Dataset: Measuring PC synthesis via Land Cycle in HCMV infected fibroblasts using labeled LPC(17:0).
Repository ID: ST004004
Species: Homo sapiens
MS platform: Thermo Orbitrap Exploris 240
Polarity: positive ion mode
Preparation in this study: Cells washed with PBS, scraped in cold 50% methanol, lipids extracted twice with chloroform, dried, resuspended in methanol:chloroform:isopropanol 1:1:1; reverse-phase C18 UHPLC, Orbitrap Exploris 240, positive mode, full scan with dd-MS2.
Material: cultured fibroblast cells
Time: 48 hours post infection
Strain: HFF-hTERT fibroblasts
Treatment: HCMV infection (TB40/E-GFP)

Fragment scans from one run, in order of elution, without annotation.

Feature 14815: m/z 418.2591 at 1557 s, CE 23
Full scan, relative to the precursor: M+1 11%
m=57.5348;h=94
m=60.4022;h=81
m=63.7216;h=93
m=65.4236;h=85
m=74.7373;h=90
m=84.3634;h=91
m=93.2663;h=100
m=101.2538;h=88
m=106.8246;h=80
m=111.3160;h=86
m=134.5114;h=96
m=209.4012;h=82
m=367.9285;h=83

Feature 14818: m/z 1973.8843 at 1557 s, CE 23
m=212.2129;h=88
m=249.6393;h=76
m=498.6316;h=90
m=622.1318;h=100
m=786.1265;h=80
m=924.2480;h=81
m=1859.0192;h=92

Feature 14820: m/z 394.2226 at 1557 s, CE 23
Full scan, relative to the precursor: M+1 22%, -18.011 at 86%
m=181.1848;h=91
m=196.9250;h=79
m=201.7740;h=80
m=241.8429;h=100

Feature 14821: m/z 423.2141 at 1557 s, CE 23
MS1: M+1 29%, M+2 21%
m=57.0763;h=7
m=237.2061;h=6
m=330.0722;h=8
m=423.2137;h=100

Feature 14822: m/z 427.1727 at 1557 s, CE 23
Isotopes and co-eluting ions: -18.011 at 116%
m=63.0824;h=18
m=65.6083;h=16
m=74.6247;h=18
m=95.3716;h=17
m=324.3858;h=23
m=427.1713;h=100

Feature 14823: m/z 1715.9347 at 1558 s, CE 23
m=153.9497;h=69
m=184.4233;h=66
m=187.1397;h=69
m=194.1342;h=61
m=202.0887;h=100
m=270.0186;h=60
m=319.5740;h=67
m=323.7774;h=74
m=333.1113;h=70
m=351.0664;h=62
m=1009.5151;h=75
m=1015.9934;h=73
m=1065.2124;h=71
m=1440.6783;h=71

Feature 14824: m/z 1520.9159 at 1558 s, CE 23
m=191.6524;h=55
m=202.0889;h=100
m=417.2101;h=69
m=518.5421;h=55
m=559.4415;h=61
m=653.9528;h=84
m=979.7927;h=69

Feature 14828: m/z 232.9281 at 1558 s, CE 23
m=53.0350;h=57
m=83.1174;h=67
m=88.9781;h=100

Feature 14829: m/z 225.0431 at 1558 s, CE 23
m=202.0658;h=49
m=202.0890;h=52
m=225.0430;h=100

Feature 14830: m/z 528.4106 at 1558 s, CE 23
m=59.9429;h=51
m=152.9179;h=48
m=202.0658;h=77
m=202.0889;h=100

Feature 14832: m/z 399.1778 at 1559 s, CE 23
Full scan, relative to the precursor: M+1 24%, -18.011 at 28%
m=81.1002;h=2
m=86.9546;h=2
m=110.1186;h=2
m=207.2301;h=2
m=339.9562;h=2
m=399.1775;h=100

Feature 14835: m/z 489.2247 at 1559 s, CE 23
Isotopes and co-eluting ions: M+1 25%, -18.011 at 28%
m=62.0409;h=82
m=74.0984;h=86
m=88.9529;h=97
m=133.1653;h=82
m=250.8679;h=81
m=281.7329;h=100
m=460.8702;h=98

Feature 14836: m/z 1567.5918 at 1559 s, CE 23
m=215.8580;h=77
m=245.0024;h=73
m=345.2510;h=88
m=392.8127;h=85
m=755.1046;h=85
m=769.6760;h=83
m=1146.7001;h=100
m=1207.6898;h=99

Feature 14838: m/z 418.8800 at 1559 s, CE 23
m=136.8992;h=88
m=139.1372;h=80
m=227.8111;h=98
m=244.0997;h=78
m=288.3251;h=90
m=350.8904;h=100

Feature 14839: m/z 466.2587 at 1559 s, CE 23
m=157.9329;h=77
m=184.1828;h=100
m=278.1115;h=96
m=299.9763;h=94
m=372.8611;h=94
m=384.7554;h=89
m=424.0944;h=88

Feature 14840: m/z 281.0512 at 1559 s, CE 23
m=88.9783;h=25
m=116.9626;h=20
m=147.0205;h=20
m=203.0852;h=100
m=225.2198;h=22
m=246.7439;h=23
m=281.0512;h=54

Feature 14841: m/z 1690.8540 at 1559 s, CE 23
m=162.0844;h=60
m=174.9154;h=52
m=193.1751;h=52
m=202.0888;h=100
m=205.4299;h=59
m=213.3971;h=53
m=219.9692;h=59
m=264.2678;h=50
m=342.4502;h=50
m=393.5758;h=56
m=538.4425;h=52
m=1480.5892;h=58
m=1489.2393;h=70
m=1504.1205;h=61

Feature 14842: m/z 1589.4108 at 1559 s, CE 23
m=156.2045;h=90
m=166.8934;h=87
m=181.4489;h=85
m=188.8608;h=78
m=245.5477;h=100
m=261.7964;h=85
m=264.9813;h=96
m=347.3678;h=81
m=632.2426;h=89

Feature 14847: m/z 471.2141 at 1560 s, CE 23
m=120.9711;h=23
m=165.1060;h=18
m=439.0723;h=20
m=471.2145;h=100

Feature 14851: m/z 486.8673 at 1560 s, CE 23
m=54.0809;h=88
m=115.9528;h=88
m=119.0259;h=92
m=148.1363;h=89
m=166.9593;h=99
m=239.9612;h=87
m=254.0614;h=85
m=262.3155;h=93
m=263.8931;h=100
m=288.8367;h=89

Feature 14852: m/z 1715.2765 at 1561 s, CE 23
m=150.3111;h=77
m=224.0973;h=86
m=624.5051;h=80
m=748.5020;h=100
m=1308.3180;h=84
m=1395.5730;h=90
m=1454.7482;h=91

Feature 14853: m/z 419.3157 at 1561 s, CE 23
m=81.9333;h=100
m=125.0832;h=82
m=282.9052;h=94
m=405.0175;h=85

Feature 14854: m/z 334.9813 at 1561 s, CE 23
m=100.0675;h=79
m=113.9682;h=86
m=319.6639;h=100

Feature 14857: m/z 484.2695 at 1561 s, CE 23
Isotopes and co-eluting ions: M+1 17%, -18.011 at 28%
m=58.9435;h=73
m=157.9142;h=60
m=234.8487;h=66
m=484.2762;h=100

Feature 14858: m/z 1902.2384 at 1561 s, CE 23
m=165.4503;h=50
m=202.0888;h=100
m=288.3450;h=46
m=332.5022;h=49
m=597.1519;h=49
m=764.3586;h=51
m=887.8924;h=66
m=1014.3073;h=57
m=1341.3409;h=53

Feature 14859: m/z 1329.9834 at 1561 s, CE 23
m=152.1839;h=76
m=206.0846;h=80
m=386.4509;h=89
m=386.9395;h=82
m=423.6584;h=83
m=427.1684;h=76
m=541.8724;h=92
m=1213.5273;h=100
m=1213.7300;h=91

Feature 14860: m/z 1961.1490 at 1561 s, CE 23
m=155.7658;h=77
m=206.8310;h=68
m=535.0292;h=73
m=991.1306;h=75
m=1192.2571;h=83
m=1422.4468;h=73
m=1443.1222;h=100
m=1594.9817;h=81
m=1680.5712;h=85

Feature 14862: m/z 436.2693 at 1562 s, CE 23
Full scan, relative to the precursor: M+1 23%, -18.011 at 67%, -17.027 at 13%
m=51.1925;h=88
m=57.8129;h=75
m=87.3676;h=100
m=91.6037;h=82
m=101.4794;h=89
m=117.1502;h=69
m=164.5343;h=72
m=188.6087;h=87
m=202.5719;h=75
m=287.7871;h=74
m=347.5674;h=82
m=373.7244;h=70
m=378.4857;h=79

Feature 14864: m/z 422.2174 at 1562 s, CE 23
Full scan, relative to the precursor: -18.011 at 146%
m=59.0217;h=52
m=96.0332;h=52
m=125.9216;h=44
m=144.0609;h=45
m=202.0656;h=100
m=265.0358;h=50
m=279.8729;h=48

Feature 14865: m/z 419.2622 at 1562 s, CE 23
m=54.0073;h=21
m=56.9247;h=18
m=61.9650;h=19
m=64.0155;h=20
m=101.9924;h=22
m=111.1140;h=20
m=162.9202;h=18
m=203.0858;h=100
